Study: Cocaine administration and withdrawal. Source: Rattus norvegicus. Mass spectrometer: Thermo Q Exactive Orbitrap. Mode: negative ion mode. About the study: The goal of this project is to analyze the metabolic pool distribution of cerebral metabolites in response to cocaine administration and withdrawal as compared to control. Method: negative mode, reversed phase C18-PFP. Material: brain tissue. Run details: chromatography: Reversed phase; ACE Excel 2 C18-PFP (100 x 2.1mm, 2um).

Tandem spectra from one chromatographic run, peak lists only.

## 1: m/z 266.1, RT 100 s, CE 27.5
  132.9|3
  135.0|3
  150.0|100
  150.9|8
  176.1|7
  222.1|2

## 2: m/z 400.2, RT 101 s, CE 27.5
  194.0|100
  195.0|5
  238.0|28
  356.1|59
  357.0|5

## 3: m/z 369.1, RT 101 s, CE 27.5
  169.0|11
  181.0|20
  199.0|66
  202.0|66
  211.1|10
  243.1|71
  249.0|19
  261.1|50
  271.1|21
  279.1|23
  289.1|6
  296.1|12
  351.2|9
  352.1|100

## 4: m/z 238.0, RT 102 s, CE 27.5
  194.1|100

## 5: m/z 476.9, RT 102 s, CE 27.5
  194.1|19
  238.1|100

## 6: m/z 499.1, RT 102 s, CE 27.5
  179.0|3
  210.0|3
  226.0|15
  238.0|4
  239.2|4
  253.9|9
  260.1|6
  272.1|100

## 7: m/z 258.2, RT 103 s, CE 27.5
  100.0|14
  125.0|14
  130.0|9
  139.0|11
  167.0|8
  196.1|36
  197.2|6
  201.0|5
  211.1|5
  214.1|22
  215.2|4
  239.2|7
  240.0|100
  241.1|10

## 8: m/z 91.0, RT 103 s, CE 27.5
  59.0|6
  71.0|7
  89.0|4
  91.0|100

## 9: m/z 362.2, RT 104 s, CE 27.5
  127.0|2
  180.0|11
  190.1|15
  216.2|3
  234.1|100
  235.0|12
  238.2|10
  256.1|4
  344.1|2

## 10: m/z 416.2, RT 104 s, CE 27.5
  125.0|100
  125.9|5
  157.8|4
  176.0|7
  218.0|5
  223.1|3
  230.0|31
  230.9|3
  290.1|26
  291.2|3
  373.1|30
  374.1|28
  375.2|4
  399.1|7

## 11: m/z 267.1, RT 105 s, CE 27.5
  194.0|7
  206.0|61
  223.0|14
  250.0|100
  251.0|3

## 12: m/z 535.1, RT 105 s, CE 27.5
  206.0|4
  250.0|3
  267.0|100

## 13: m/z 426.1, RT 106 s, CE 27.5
  129.0|2
  135.0|100
  136.1|5
  157.9|14
  164.9|2
  176.0|5
  218.1|11
  230.0|20
  283.0|3
  290.1|46
  291.2|5
  347.1|3
  384.2|13
  407.2|2

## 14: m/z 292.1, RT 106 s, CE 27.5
  101.0|5
  130.0|13
  161.0|7
  172.1|4
  202.0|100
  214.1|3
  232.0|9
  244.0|44
  274.2|5

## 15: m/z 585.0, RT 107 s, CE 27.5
  202.1|17
  244.1|6
  292.1|100

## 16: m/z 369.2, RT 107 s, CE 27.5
  169.2|8
  181.0|13
  199.1|38
  202.1|27
  211.2|6
  217.2|3
  243.1|31
  249.1|11
  261.1|20
  271.1|9
  279.1|10
  296.1|7
  352.1|100
  353.1|3

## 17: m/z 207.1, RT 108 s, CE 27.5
  190.0|100

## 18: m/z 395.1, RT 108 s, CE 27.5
  134.9|5
  315.1|100
  316.2|14

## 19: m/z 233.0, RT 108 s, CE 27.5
  81.0|2
  153.0|100
  154.0|3

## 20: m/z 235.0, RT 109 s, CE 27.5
  80.9|4
  83.0|3
  97.0|3
  98.9|2
  153.0|68
  153.9|100
  155.1|11

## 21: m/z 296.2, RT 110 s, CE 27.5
  133.0|8
  149.9|100
  151.0|7
  163.9|6
  191.0|3
  205.9|15
  264.1|5
  278.1|3

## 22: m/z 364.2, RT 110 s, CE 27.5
  217.0|3
  277.2|100
  278.1|11
  319.1|3

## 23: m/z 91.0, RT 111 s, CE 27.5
  59.0|7
  71.0|10
  89.0|3
  91.0|100

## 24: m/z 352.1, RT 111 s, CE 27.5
  308.1|100
  334.1|3

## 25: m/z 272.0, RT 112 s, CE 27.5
  192.0|100
  193.1|5

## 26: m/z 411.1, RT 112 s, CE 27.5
  127.9|100
  133.9|76
  276.0|2
  281.4|4
  282.1|18
  339.1|2
  366.0|2
  392.2|3
  394.2|2

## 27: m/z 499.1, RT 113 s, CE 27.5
  178.9|4
  210.2|3
  226.1|9
  254.0|14
  272.1|100
  481.2|2

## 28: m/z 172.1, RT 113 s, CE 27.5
  73.0|2
  154.0|100
  172.1|22

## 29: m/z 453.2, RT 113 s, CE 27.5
  187.1|3
  213.0|3
  221.1|6
  231.0|100
  232.1|3
  337.1|6
  343.2|3
  435.1|5

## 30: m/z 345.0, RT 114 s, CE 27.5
  171.1|16
  172.0|100
  268.0|2
  269.2|3
  300.1|3

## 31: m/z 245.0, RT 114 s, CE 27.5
  74.0|3
  129.1|6
  170.1|7
  173.0|100
  227.1|26

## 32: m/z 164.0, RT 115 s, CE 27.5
  71.9|3
  147.0|100
  164.0|53

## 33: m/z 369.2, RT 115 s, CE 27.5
  190.0|14
  199.2|5
  202.0|5
  207.0|5
  243.2|6
  259.0|24
  261.1|26
  278.9|22
  288.2|3
  321.1|8
  333.1|50
  351.1|100
  352.0|9
  369.0|15

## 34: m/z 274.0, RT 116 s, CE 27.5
  192.0|9
  194.0|100
  195.1|8

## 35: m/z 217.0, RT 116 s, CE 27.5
  79.9|6
  80.9|17
  96.9|3
  137.0|100
  138.0|8
  199.1|3
  216.9|6

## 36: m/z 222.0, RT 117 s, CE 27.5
  178.1|100

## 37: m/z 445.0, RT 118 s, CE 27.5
  178.0|44
  222.0|100

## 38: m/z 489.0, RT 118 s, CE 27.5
  178.0|55
  222.0|100
  445.0|3

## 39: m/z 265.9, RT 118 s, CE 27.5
  134.0|100
  222.0|6

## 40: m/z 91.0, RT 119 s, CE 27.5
  58.9|7
  71.0|8
  89.0|3
  90.9|100

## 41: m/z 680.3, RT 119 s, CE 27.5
  194.1|5
  221.1|11
  341.1|6
  383.1|26
  407.1|17
  408.2|5
  425.0|5
  485.1|100
  486.2|16
  570.4|6
  586.1|4
  607.6|5
  662.9|56
  672.0|51

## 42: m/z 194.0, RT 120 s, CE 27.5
  121.0|13
  139.1|2
  148.9|100
  149.9|8
  166.0|9
  174.9|2
  176.0|3
  178.9|25
  194.0|59

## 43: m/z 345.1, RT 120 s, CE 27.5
  263.0|18
  265.1|100
  266.1|12

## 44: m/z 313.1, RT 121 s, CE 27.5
  233.1|100
  234.2|13
  268.1|3

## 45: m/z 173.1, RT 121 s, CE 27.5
  80.0|2
  93.0|10
  109.0|2
  111.1|2
  128.1|2
  129.1|4
  131.1|3
  145.9|73
  147.1|8
  154.0|13
  154.9|6
  156.0|2
  172.9|100

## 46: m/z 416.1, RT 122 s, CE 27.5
  179.1|4
  192.0|2
  206.1|7
  223.0|15
  235.1|5
  292.1|100
  336.1|59
  354.2|9
  355.1|6
  372.0|15
  381.1|9
  398.0|21
  399.0|38

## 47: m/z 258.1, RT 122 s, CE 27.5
  80.9|7
  131.0|3
  178.0|100
  179.1|12

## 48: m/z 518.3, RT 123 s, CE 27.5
  194.0|100

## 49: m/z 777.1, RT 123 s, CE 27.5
  258.1|100
  518.1|5
  540.3|2

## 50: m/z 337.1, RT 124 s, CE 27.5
  247.0|6
  249.0|86
  250.1|8
  291.0|76
  292.3|14
  293.0|100
  294.0|15
  318.1|5
  319.0|42
  320.0|5

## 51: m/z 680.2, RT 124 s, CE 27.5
  194.2|17
  221.0|18
  323.2|4
  338.1|14
  383.1|14
  407.1|38
  408.2|9
  409.3|4
  425.0|4
  485.2|100
  486.2|12
  662.1|4
  662.9|5
  672.0|5

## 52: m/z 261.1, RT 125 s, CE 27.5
  217.0|100

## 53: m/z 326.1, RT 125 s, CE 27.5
  161.0|3
  164.1|16
  236.0|100
  266.0|5
  278.1|47
  308.0|5

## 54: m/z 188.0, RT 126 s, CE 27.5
  143.9|100

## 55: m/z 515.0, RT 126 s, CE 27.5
  144.0|2
  164.1|5
  188.1|100
  236.0|11
  278.2|4
  326.1|68

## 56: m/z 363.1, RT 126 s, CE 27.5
  205.1|3
  207.1|2
  222.1|8
  237.1|100
  238.2|11
  268.1|4
  280.9|6
  283.1|14

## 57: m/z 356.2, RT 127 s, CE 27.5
  194.0|100

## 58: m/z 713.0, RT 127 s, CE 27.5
  356.1|100

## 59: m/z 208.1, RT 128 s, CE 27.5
  119.0|3
  120.1|19
  121.0|9
  145.0|4
  146.1|7
  163.2|4
  164.1|100
  189.1|4
  190.0|7

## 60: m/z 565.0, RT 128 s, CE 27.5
  194.0|5
  356.1|100
